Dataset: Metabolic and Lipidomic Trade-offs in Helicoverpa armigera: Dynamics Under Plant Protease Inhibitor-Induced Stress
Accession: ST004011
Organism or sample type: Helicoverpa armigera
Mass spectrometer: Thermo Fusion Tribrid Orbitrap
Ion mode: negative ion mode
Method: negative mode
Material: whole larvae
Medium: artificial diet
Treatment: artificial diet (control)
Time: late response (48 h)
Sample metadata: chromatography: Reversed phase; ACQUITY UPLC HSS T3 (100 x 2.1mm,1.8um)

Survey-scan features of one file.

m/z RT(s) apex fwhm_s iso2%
373.188 44 2.2e4 7 -
243.124 44 2.2e4 7 -
387.167 44 2.1e4 16 -
507.282 44 1.9e4 9 -
371.149 44 1.9e4 7 -
301.129 44 1.8e4 7 -
319.213 46 9.0e4 11 -
377.183 46 8.1e4 11 -
508.270 46 7.2e4 13 -
416.267 46 7.2e4 13 -
448.239 46 6.7e4 9 -
489.272 46 6.4e4 11 -
462.309 46 5.9e4 9 -
255.124 46 5.9e4 11 -
357.134 46 5.4e4 11 -
408.186 46 4.8e4 7 -
423.217 46 4.4e4 9 -
409.165 46 3.9e4 11 -
462.288 46 3.8e4 9 -
449.131 46 3.3e4 16 -
367.198 46 3.1e4 13 -
432.244 46 2.9e4 11 -
419.230 46 2.8e4 11 -
461.241 46 2.8e4 11 -
355.177 46 2.8e4 9 -
417.251 46 2.6e4 16 -
417.214 46 2.6e4 7 -
286.167 46 2.5e4 9 -
402.251 46 2.5e4 11 -
259.156 46 2.5e4 9 -
344.245 46 2.4e4 7 -
485.325 46 2.3e4 7 -
442.282 46 2.2e4 24 -
444.262 46 2.0e4 13 -
283.120 46 2.0e4 7 -
314.198 46 1.9e4 9 -
301.081 46 1.9e4 7 -
477.237 46 1.7e4 7 -
415.283 46 1.4e4 9 -
387.204 46 1.3e4 7 -
